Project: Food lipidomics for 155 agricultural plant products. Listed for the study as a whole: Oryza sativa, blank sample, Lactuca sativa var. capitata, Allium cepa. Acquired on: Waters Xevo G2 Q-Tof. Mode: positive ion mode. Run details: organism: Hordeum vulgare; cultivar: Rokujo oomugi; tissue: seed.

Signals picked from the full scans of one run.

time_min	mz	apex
11.57	169.087	8.5e2
11.57	199.167	6.5e2
11.58	427.374	1.8e3
11.58	371.310	8.8e2
11.58	464.367	6.7e2
11.58	433.334	6.4e2
11.58	169.083	6.2e2
11.58	157.086	5.9e2
11.58	155.102	7.7e2
11.58	874.796	6.4e2
11.59	399.341	1.2e3
11.59	139.040	6.4e2
11.59	116.106	5.7e2
11.59	183.099	8.5e2
11.59	185.118	7.0e2
11.59	128.107	5.7e2
11.60	205.081	1.0e3
11.60	796.740	7.0e2
11.60	338.342	6.8e2
11.61	399.345	1.6e3
11.61	309.228	7.3e2
11.61	427.380	1.9e3
11.61	102.089	6.9e2
11.61	477.368	6.4e2
11.61	225.115	6.2e2
11.62	449.339	7.7e2
11.62	211.135	7.7e2
11.62	450.356	5.8e2
11.63	1040.961	7.2e2
11.63	517.291	6.3e2
11.64	155.102	1.2e3
11.64	193.144	1.1e3
11.64	103.114	7.7e2
11.65	450.347	7.3e2
11.65	413.261	1.1e3
11.65	227.128	1.4e3
11.65	195.122	1.0e3
11.65	155.108	8.7e2
11.65	413.268	7.5e2
11.66	157.087	6.3e2
11.66	209.115	6.9e2
11.66	899.774	6.1e2
11.67	151.096	1.0e3
11.67	207.158	1.0e3
11.68	427.382	1.8e3
11.68	169.087	1.1e3
11.68	171.147	1.1e3
11.68	229.143	9.5e2
11.68	171.100	7.1e2
11.68	964.911	6.3e2
11.68	102.091	1.1e3
11.69	199.164	6.6e2
11.69	239.167	6.6e2
11.69	255.192	6.0e2
11.69	237.151	9.9e2
11.70	183.102	1.1e3
11.70	338.342	7.7e2
11.70	293.174	1.0e3
11.70	207.156	5.8e2
11.71	449.336	7.2e2
11.71	267.159	6.1e2
11.71	205.089	7.7e2
11.72	211.134	8.0e2
11.72	255.152	6.7e2
11.72	114.092	6.6e2
11.72	167.109	6.4e2
11.72	229.204	5.9e2
11.72	420.322	1.4e3
11.72	169.089	1.1e3
11.72	444.413	7.4e2
11.72	449.342	9.8e2
11.72	171.132	9.0e2
11.72	429.233	6.1e2
11.74	420.325	1.5e3
11.74	416.368	6.4e2
11.74	269.168	6.2e2
11.74	169.085	1.4e3
11.74	428.387	6.8e2
11.74	141.091	6.7e2
11.75	166.957	6.2e2
11.76	260.148	7.6e2
11.77	129.102	1.8e3
11.77	310.224	9.2e2
11.77	171.151	9.0e2
11.77	990.940	6.9e2
11.77	183.098	9.0e2
11.78	251.186	1.3e3
11.78	195.120	8.9e2
11.78	964.929	7.5e2
11.78	896.771	1.6e3
11.78	876.804	1.6e3
11.78	874.781	1.4e3
11.78	991.941	8.6e2
11.78	900.797	8.4e2
11.78	898.792	7.7e2
11.79	211.132	7.5e2
11.79	517.301	7.2e2
11.80	413.263	8.5e2
11.80	171.146	1.3e3
11.80	155.107	1.1e3
11.80	205.085	8.6e2
11.80	157.087	7.4e2
11.81	193.142	1.1e3
11.81	183.103	7.6e2
11.81	477.366	7.2e2
11.81	237.150	8.9e2
11.81	237.168	6.6e2
11.82	251.181	1.9e3
11.82	188.958	1.8e3
11.82	371.315	1.2e3
11.82	309.229	6.0e2
11.82	143.117	8.2e2
11.82	163.132	6.2e2
11.83	223.095	8.7e2
11.83	293.175	7.7e2
11.83	413.273	7.4e2
11.83	209.115	6.3e2
11.83	103.113	1.4e3
11.83	213.113	6.1e2
11.83	195.100	5.8e2
11.84	211.128	7.6e2
11.84	251.188	1.7e3
11.84	183.097	8.1e2
11.84	171.133	6.0e2
11.84	421.331	5.9e2
11.84	185.118	6.4e2
11.84	990.911	6.3e2
11.84	209.113	6.1e2
11.84	990.966	5.9e2
11.84	227.202	5.9e2
11.85	227.130	9.4e2
11.85	991.922	7.1e2
11.86	964.914	8.0e2
11.86	229.145	6.1e2
11.86	195.126	8.6e2
11.86	111.095	5.8e2
11.87	142.120	5.7e2
11.87	990.930	5.9e2
11.87	141.092	5.7e2
11.87	193.146	9.3e2
11.87	262.164	7.0e2
11.87	199.172	7.0e2
11.87	400.347	6.6e2
11.87	338.338	6.4e2
11.88	151.096	1.1e3
11.88	413.266	7.0e2
11.89	444.406	8.5e2
11.89	197.116	6.3e2
11.89	227.126	1.1e3
11.89	237.168	6.8e2
11.90	139.044	7.8e2
11.90	246.167	8.4e2
11.90	449.341	7.2e2
11.91	195.106	6.7e2
11.91	872.780	7.0e2
11.91	171.132	6.6e2
11.92	280.162	7.8e2
11.92	309.227	7.1e2
11.92	239.132	7.0e2
11.94	371.309	1.2e3
11.94	237.158	8.6e2
11.94	450.354	7.8e2
11.94	114.092	5.7e2
11.94	328.266	9.3e2
11.94	156.115	8.4e2
11.94	123.931	7.6e2
11.94	157.087	5.9e2
11.96	420.320	2.0e3
11.96	151.096	9.7e2
11.96	413.270	7.1e2
11.96	225.113	6.5e2
11.96	309.236	5.9e2
11.96	269.246	5.9e2
11.96	371.317	8.5e2
11.97	195.126	7.3e2
11.97	338.346	6.9e2
11.97	1017.951	5.8e2
11.97	128.106	5.7e2
11.98	1017.967	8.8e2
11.98	449.334	7.9e2
11.98	193.145	9.9e2
11.99	413.259	6.4e2
11.99	229.144	5.9e2
12.00	141.090	5.8e2
12.00	185.118	1.1e3
12.00	177.138	6.2e2
12.01	876.795	1.0e3
12.01	848.756	1.0e3
12.01	1016.952	8.0e2
12.01	213.113	7.5e2
12.02	171.146	1.3e3
12.02	167.107	6.7e2
12.03	227.125	9.1e2
12.03	449.343	8.4e2
12.03	1017.943	8.4e2
12.03	280.165	6.1e2
12.03	102.093	7.7e2
12.04	183.102	1.1e3
12.04	211.136	8.1e2
12.04	422.327	6.0e2
